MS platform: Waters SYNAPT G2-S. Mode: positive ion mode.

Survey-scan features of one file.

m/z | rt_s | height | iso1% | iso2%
287.916 | 18 | 4.9e2 | - | -
263.074 | 46 | 7.4e2 | - | -
227.103 | 51 | 2.0e3 | - | -
198.076 | 51 | 1.9e3 | - | -
170.081 | 51 | 1.9e3 | - | -
126.092 | 51 | 1.9e3 | - | -
152.057 | 51 | 1.6e3 | - | -
205.051 | 51 | 1.6e3 | - | -
123.056 | 51 | 1.6e3 | - | -
146.118 | 51 | 1.5e3 | - | -
124.040 | 51 | 1.4e3 | - | -
186.076 | 51 | 1.3e3 | - | -
253.078 | 51 | 1.3e3 | - | -
155.045 | 51 | 1.1e3 | - | -
491.083 | 51 | 1.1e3 | - | -
242.100 | 51 | 9.7e2 | - | -
260.056 | 51 | 9.0e2 | - | -
160.097 | 54 | 1.8e3 | - | -
136.014 | 59 | 1.9e3 | - | -
347.977 | 59 | 1.7e3 | - | -
218.048 | 59 | 1.6e3 | - | -
242.045 | 59 | 1.6e3 | - | -
101.977 | 59 | 9.0e2 | - | -
199.960 | 59 | 8.2e2 | - | -
145.966 | 59 | 8.0e2 | - | -
230.982 | 62 | 1.9e3 | - | -
173.961 | 62 | 1.6e3 | - | -
328.957 | 62 | 1.5e3 | - | -
158.093 | 62 | 1.5e3 | - | -
224.066 | 62 | 1.1e3 | - | -
330.998 | 62 | 1.0e3 | - | -
283.164 | 62 | 1.0e3 | - | -
186.991 | 62 | 9.1e2 | - | -
350.123 | 62 | 8.1e2 | - | -
354.128 | 62 | 7.7e2 | - | -
309.082 | 62 | 6.5e2 | - | -
332.110 | 62 | 5.7e2 | - | -
232.985 | 62 | 4.9e2 | - | -
109.029 | 62 | 3.7e2 | - | -
240.085 | 66 | 1.9e3 | - | -
197.006 | 66 | 1.6e3 | - | -
230.138 | 66 | 1.5e3 | - | -
222.074 | 66 | 1.5e3 | - | -
230.081 | 66 | 1.1e3 | - | -
349.138 | 66 | 1.0e3 | - | -
362.084 | 66 | 9.8e2 | - | -
177.066 | 66 | 8.3e2 | - | -
229.097 | 66 | 7.9e2 | - | -
124.991 | 66 | 6.2e2 | - | -
271.107 | 66 | 5.2e2 | - | -
213.037 | 71 | 1.7e3 | - | -
327.079 | 71 | 1.6e3 | - | -
258.060 | 71 | 1.5e3 | - | -
276.071 | 71 | 1.4e3 | - | -
163.087 | 71 | 1.3e3 | - | -
235.080 | 71 | 8.8e2 | - | -
262.954 | 71 | 6.0e2 | - | -
141.959 | 71 | 5.9e2 | - | -
193.930 | 71 | 5.8e2 | - | -
198.074 | 74 | 1.9e3 | - | -
119.016 | 74 | 1.7e3 | - | -
168.029 | 74 | 1.5e3 | - | -
442.105 | 74 | 1.3e3 | - | -
288.119 | 74 | 1.3e3 | - | -
236.016 | 74 | 1.2e3 | - | -
353.083 | 74 | 1.2e3 | - | -
230.046 | 74 | 9.8e2 | - | -
171.063 | 74 | 7.6e2 | - | -
121.076 | 74 | 5.8e2 | - | -
313.083 | 74 | 5.4e2 | - | -
153.912 | 74 | 4.4e2 | - | -
164.107 | 79 | 2.0e3 | - | -
167.081 | 79 | 1.5e3 | - | -
267.077 | 79 | 1.1e3 | - | -
341.025 | 79 | 4.9e2 | - | -
269.161 | 79 | 4.8e2 | - | -
237.087 | 79 | 4.5e2 | - | -
177.957 | 79 | 4.1e2 | - | -
169.906 | 79 | 3.9e2 | - | -
222.037 | 82 | 1.0e3 | - | -
274.164 | 82 | 6.5e2 | - | -
215.971 | 82 | 5.3e2 | - | -
171.149 | 82 | 4.8e2 | - | -
237.018 | 87 | 1.8e3 | - | -
413.266 | 87 | 7.6e2 | - | -
135.055 | 87 | 6.5e2 | - | -
332.095 | 87 | 4.0e2 | - | -
406.096 | 87 | 4.0e2 | - | -
250.958 | 90 | 9.2e2 | - | -
359.036 | 94 | 1.8e3 | - | -
195.912 | 94 | 1.6e3 | - | -
255.096 | 94 | 1.1e3 | - | -
190.933 | 94 | 7.1e2 | - | -
164.986 | 94 | 7.1e2 | - | -
182.996 | 94 | 6.9e2 | - | -
126.972 | 94 | 6.4e2 | - | -
151.922 | 94 | 6.0e2 | - | -
139.988 | 94 | 3.8e2 | - | -
223.908 | 94 | 3.7e2 | - | -
155.082 | 99 | 1.9e3 | - | -
322.037 | 99 | 1.6e3 | - | -
242.011 | 99 | 9.9e2 | - | -
358.105 | 99 | 7.2e2 | - | -
215.103 | 99 | 6.7e2 | - | -
112.956 | 99 | 4.2e2 | - | -
144.066 | 102 | 1.0e3 | - | -
137.988 | 107 | 1.1e3 | - | -
342.118 | 107 | 8.6e2 | - | -
279.094 | 110 | 1.8e3 | - | -
125.072 | 110 | 1.8e3 | - | -
244.062 | 110 | 1.7e3 | - | -
131.050 | 110 | 1.6e3 | - | -
191.082 | 110 | 1.5e3 | - | -
121.065 | 110 | 1.3e3 | - | -
382.112 | 115 | 2.0e3 | - | -
415.121 | 115 | 1.9e3 | - | -
204.085 | 115 | 1.9e3 | - | -
193.097 | 115 | 1.8e3 | - | -
162.091 | 115 | 1.6e3 | - | -
285.093 | 115 | 1.5e3 | - | -
294.134 | 119 | 2.0e3 | - | -
122.061 | 119 | 1.4e3 | - | -
165.102 | 119 | 1.4e3 | - | -
412.124 | 119 | 1.1e3 | - | -
164.037 | 122 | 1.8e3 | - | -
145.064 | 122 | 1.8e3 | - | -
278.102 | 122 | 1.8e3 | - | -
208.133 | 122 | 1.7e3 | - | -
427.120 | 122 | 1.7e3 | - | -
247.057 | 122 | 1.6e3 | - | -
396.127 | 122 | 1.5e3 | - | -
135.092 | 122 | 1.3e3 | - | -
268.122 | 122 | 1.2e3 | - | -
271.114 | 122 | 1.1e3 | - | -
123.081 | 127 | 1.9e3 | - | -
422.143 | 127 | 1.8e3 | - | -
256.097 | 127 | 1.8e3 | - | -
280.117 | 127 | 1.7e3 | - | -
267.084 | 127 | 1.7e3 | - | -
276.123 | 127 | 1.6e3 | - | -
411.126 | 127 | 1.6e3 | - | -
265.068 | 127 | 1.5e3 | - | -
351.107 | 127 | 1.4e3 | - | -
145.102 | 131 | 1.8e3 | - | -
275.090 | 131 | 1.6e3 | - | -
161.060 | 131 | 1.4e3 | - | -
312.180 | 136 | 1.9e3 | - | -
450.137 | 136 | 1.8e3 | - | -
318.132 | 136 | 1.5e3 | - | -
231.064 | 136 | 1.5e3 | - | -
421.111 | 139 | 1.4e3 | - | -
259.096 | 139 | 1.4e3 | - | -
304.076 | 144 | 1.8e3 | - | -
242.080 | 144 | 1.7e3 | - | -
353.155 | 144 | 1.6e3 | - | -
295.113 | 144 | 1.5e3 | - | -
277.105 | 144 | 1.5e3 | - | -
277.068 | 144 | 1.3e3 | - | -
165.091 | 148 | 2.0e3 | - | -
251.090 | 148 | 1.8e3 | - | -
215.125 | 148 | 1.7e3 | - | -
179.107 | 148 | 1.3e3 | - | -
217.086 | 148 | 9.7e2 | - | -
253.104 | 151 | 1.6e3 | - | -
423.159 | 151 | 1.5e3 | - | -
286.107 | 151 | 1.2e3 | - | -
321.094 | 151 | 1.0e3 | - | -
288.122 | 151 | 9.7e2 | - | -
229.085 | 151 | 9.7e2 | - | -
233.116 | 151 | 8.7e2 | - | -
441.135 | 156 | 2.0e3 | - | -
373.146 | 156 | 1.2e3 | - | -
429.172 | 156 | 1.1e3 | - | -
355.099 | 159 | 2.0e3 | - | -
167.107 | 159 | 1.9e3 | - | -
107.086 | 159 | 1.8e3 | - | -
133.065 | 159 | 1.7e3 | - | -
121.102 | 159 | 1.6e3 | - | -
195.101 | 159 | 1.6e3 | - | -
419.093 | 159 | 1.4e3 | - | -
433.110 | 159 | 1.3e3 | - | -
260.127 | 159 | 1.2e3 | - | -
435.126 | 159 | 9.6e2 | - | -
237.110 | 159 | 8.7e2 | - | -
145.065 | 159 | 7.3e2 | - | -
213.074 | 164 | 8.9e2 | - | -
277.141 | 164 | 7.8e2 | - | -
173.097 | 168 | 1.2e3 | - | -
151.112 | 173 | 9.7e2 | - | -
291.085 | 173 | 5.5e2 | - | -
131.086 | 176 | 1.8e3 | - | -
261.074 | 176 | 1.6e3 | - | -
201.125 | 176 | 1.5e3 | - | -
128.062 | 176 | 1.5e3 | - | -
295.152 | 176 | 1.4e3 | - | -
157.101 | 176 | 1.4e3 | - | -
421.148 | 176 | 1.2e3 | - | -
159.117 | 176 | 1.1e3 | - | -
141.069 | 176 | 1.1e3 | - | -
153.068 | 176 | 1.1e3 | - | -
